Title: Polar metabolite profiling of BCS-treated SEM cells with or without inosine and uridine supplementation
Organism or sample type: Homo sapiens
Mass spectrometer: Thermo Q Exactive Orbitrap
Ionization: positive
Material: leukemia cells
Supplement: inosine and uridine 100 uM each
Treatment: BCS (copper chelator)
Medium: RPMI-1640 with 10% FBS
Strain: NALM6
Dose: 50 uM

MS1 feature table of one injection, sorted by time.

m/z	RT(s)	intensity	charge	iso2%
858.598	171	2.5e5	-	-
395.399	171	2.0e5	-	-
203.175	172	6.1e5	-	-
771.606	172	2.8e5	-	-
764.601	172	2.8e5	-	-
422.977	172	2.4e5	-	-
821.624	172	2.3e5	-	-
760.654	172	2.2e5	-	-
781.591	172	2.1e5	-	-
468.317	172	2.0e5	-	-
90.177	172	1.8e5	-	-
209.102	174	8.4e5	-	-
84.620	174	8.2e5	-	-
461.358	174	8.1e5	-	-
81.394	174	5.5e5	-	-
708.543	174	3.5e5	-	-
748.614	174	3.4e5	-	-
722.508	174	2.5e5	-	-
648.628	174	2.2e5	-	-
78.285	174	2.0e5	-	-
918.597	174	1.7e5	-	-
156.102	175	5.4e5	-	-
227.102	175	2.7e5	-	-
139.075	175	2.5e5	-	-
312.114	175	2.5e5	-	-
791.624	175	2.2e5	-	-
526.432	175	2.0e5	-	-
862.626	175	1.8e5	-	-
878.876	176	7.7e5	1	33
232.118	176	3.5e5	-	-
126.055	176	2.8e5	-	-
158.117	176	1.9e5	-	-
81.394	177	4.9e5	-	-
403.305	177	4.1e5	-	-
167.093	177	3.8e5	-	-
200.055	177	2.2e5	-	-
355.112	177	2.2e5	-	-
85.394	177	2.1e5	-	-
410.373	177	2.1e5	-	-
279.058	177	2.0e5	-	-
773.622	177	1.8e5	-	-
171.113	178	7.4e5	-	-
234.133	178	5.0e5	-	-
313.102	178	3.9e5	-	-
487.005	178	3.2e5	-	-
325.102	178	3.1e5	-	-
839.630	178	2.8e5	-	-
124.039	178	2.6e5	-	-
136.021	178	2.5e5	-	-
214.071	178	2.2e5	-	-
131.085	178	2.1e5	-	-
846.903	179	5.7e5	1	33
482.905	179	4.0e5	-	-
139.050	179	2.6e5	-	-
119.089	179	2.4e5	-	-
585.359	179	2.3e5	-	-
496.303	179	2.2e5	-	-
87.734	179	1.4e5	-	-
532.384	181	2.9e5	-	-
739.450	181	2.8e5	-	-
721.505	181	2.7e5	-	-
840.569	181	1.7e5	-	-
860.613	181	1.6e5	-	-
377.166	182	3.2e5	-	-
188.092	182	2.9e5	-	-
394.352	182	2.1e5	-	-
778.007	182	2.0e5	-	-
825.486	182	1.9e5	-	-
428.951	183	3.5e5	-	-
852.044	183	2.9e5	-	-
755.492	183	2.5e5	-	-
733.482	183	2.3e5	-	-
90.055	183	2.3e5	-	-
628.537	183	2.0e5	-	-
370.279	183	1.8e5	-	-
511.138	183	1.8e5	-	-
172.141	183	1.7e5	-	-
261.130	183	1.6e5	-	-
830.538	184	3.0e5	-	-
874.057	184	2.7e5	-	-
240.086	184	2.7e5	-	-
764.521	184	2.2e5	-	-
116.070	184	1.9e5	-	-
446.019	185	3.5e5	-	-
445.918	185	1.5e5	-	-
71.939	186	3.6e5	-	-
377.145	186	2.5e5	-	-
631.914	186	1.9e5	-	-
425.287	186	1.9e5	-	-
649.464	187	9.7e5	-	-
446.010	187	9.5e5	-	-
445.936	187	4.4e5	-	-
184.097	187	3.7e5	-	-
111.493	187	2.5e5	-	-
209.154	187	2.3e5	-	-
314.181	187	1.8e5	-	-
121.039	187	1.6e5	-	-
147.076	189	4.2e5	-	-
446.227	189	3.7e5	-	-
498.310	189	3.0e5	-	-
